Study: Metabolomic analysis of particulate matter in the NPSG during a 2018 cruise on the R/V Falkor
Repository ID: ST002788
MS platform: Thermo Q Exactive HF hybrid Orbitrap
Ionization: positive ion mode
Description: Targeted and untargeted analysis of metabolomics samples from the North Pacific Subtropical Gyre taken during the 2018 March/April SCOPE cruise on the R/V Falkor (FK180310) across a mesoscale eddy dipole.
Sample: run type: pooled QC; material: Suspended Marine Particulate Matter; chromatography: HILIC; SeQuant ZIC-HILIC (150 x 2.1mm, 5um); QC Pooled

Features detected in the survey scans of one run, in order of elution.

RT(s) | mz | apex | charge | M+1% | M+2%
476 | 278.212 | 4.9e4 | - | - | -
476 | 410.239 | 4.8e4 | - | - | -
476 | 112.051 | 4.5e4 | - | - | -
476 | 218.103 | 4.4e4 | - | - | -
476 | 200.128 | 4.3e4 | - | - | -
478 | 151.042 | 7.3e4 | - | - | -
478 | 251.985 | 6.8e4 | - | - | -
478 | 179.054 | 6.1e4 | - | - | -
478 | 137.060 | 6.0e4 | - | - | -
478 | 214.108 | 5.0e4 | - | - | -
478 | 271.190 | 4.6e4 | - | - | -
478 | 241.004 | 4.6e4 | - | - | -
478 | 138.103 | 4.4e4 | - | - | -
478 | 119.069 | 4.4e4 | - | - | -
478 | 96.045 | 3.9e4 | - | - | -
479 | 198.997 | 2.1e5 | 1 | 24 | 53
479 | 237.959 | 1.1e5 | - | - | -
479 | 247.167 | 5.3e4 | - | - | -
479 | 105.044 | 4.7e4 | - | - | -
479 | 337.205 | 4.1e4 | - | - | -
479 | 147.081 | 4.0e4 | - | - | -
479 | 167.118 | 3.8e4 | - | - | -
480 | 178.123 | 1.1e5 | - | - | -
480 | 148.043 | 7.5e4 | - | - | -
480 | 244.118 | 4.9e4 | - | - | -
480 | 82.946 | 3.8e4 | - | - | -
482 | 96.089 | 4.0e4 | - | - | -
483 | 290.269 | 5.2e4 | - | - | -
483 | 184.097 | 5.1e4 | - | - | -
483 | 140.071 | 4.7e4 | - | - | -
484 | 239.957 | 1.4e5 | - | - | -
484 | 97.040 | 5.3e4 | - | - | -
485 | 172.181 | 5.3e4 | - | - | -
487 | 125.082 | 1.6e5 | - | - | -
487 | 333.880 | 5.7e4 | - | - | -
488 | 157.170 | 1.7e5 | - | - | -
488 | 259.987 | 1.3e5 | - | - | -
488 | 226.144 | 6.4e4 | - | - | -
488 | 183.037 | 6.1e4 | - | - | -
488 | 185.034 | 4.8e4 | - | - | -
488 | 161.033 | 4.4e4 | - | - | -
488 | 344.207 | 4.1e4 | - | - | -
489 | 241.954 | 6.8e4 | - | - | -
489 | 214.943 | 5.6e4 | - | - | -
489 | 84.081 | 5.0e4 | - | - | -
489 | 391.284 | 4.2e4 | - | - | -
489 | 117.103 | 4.1e4 | - | - | -
489 | 95.546 | 4.1e4 | - | - | -
489 | 330.191 | 4.0e4 | - | - | -
489 | 258.170 | 3.8e4 | - | - | -
490 | 152.057 | 6.4e4 | - | - | -
490 | 158.118 | 5.9e4 | - | - | -
490 | 223.064 | 5.8e4 | - | - | -
490 | 216.963 | 5.0e4 | - | - | -
491 | 296.882 | 5.0e4 | - | - | -
491 | 73.029 | 4.1e4 | - | - | -
492 | 131.070 | 1.9e5 | - | - | -
492 | 182.081 | 1.5e5 | - | - | -
492 | 134.643 | 6.2e4 | - | - | -
492 | 135.453 | 5.5e4 | - | - | -
492 | 304.212 | 4.6e4 | - | - | -
493 | 80.948 | 1.9e5 | - | - | -
493 | 95.050 | 8.7e4 | - | - | -
493 | 292.888 | 5.0e4 | - | - | -
493 | 202.108 | 4.7e4 | - | - | -
494 | 271.129 | 8.3e4 | - | - | -
494 | 231.123 | 4.6e4 | - | - | -
495 | 157.939 | 5.0e4 | - | - | -
495 | 83.015 | 4.4e4 | - | - | -
496 | 160.133 | 1.4e5 | - | - | -
496 | 100.040 | 6.8e4 | - | - | -
496 | 202.960 | 4.3e4 | - | - | -
496 | 191.074 | 8.9e4 | - | - | -
497 | 172.133 | 4.7e4 | - | - | -
497 | 96.045 | 4.4e4 | - | - | -
498 | 761.011 | 1.2e5 | - | - | -
498 | 105.043 | 5.1e4 | - | - | -
498 | 222.149 | 5.0e4 | - | - | -
498 | 382.000 | 5.0e4 | - | - | -
498 | 167.047 | 4.4e4 | - | - | -
498 | 153.102 | 3.9e4 | - | - | -
499 | 95.049 | 6.7e4 | - | - | -
499 | 226.108 | 5.5e4 | - | - | -
499 | 226.144 | 5.3e4 | - | - | -
499 | 229.107 | 4.6e4 | - | - | -
500 | 757.017 | 2.0e5 | - | - | -
500 | 242.223 | 1.2e5 | - | - | -
500 | 161.033 | 4.9e4 | - | - | -
501 | 272.186 | 5.3e4 | - | - | -
501 | 105.045 | 5.1e4 | - | - | -
501 | 383.997 | 5.1e4 | - | - | -
502 | 241.954 | 4.2e4 | - | - | -
503 | 203.184 | 4.3e4 | - | - | -
504 | 73.077 | 4.0e4 | - | - | -
505 | 246.097 | 1.8e5 | - | - | -
505 | 763.009 | 6.1e4 | - | - | -
506 | 759.014 | 1.7e5 | - | - | -
506 | 753.023 | 7.6e4 | - | - | -
506 | 115.557 | 5.0e4 | - | - | -
506 | 139.087 | 3.5e4 | - | - | -
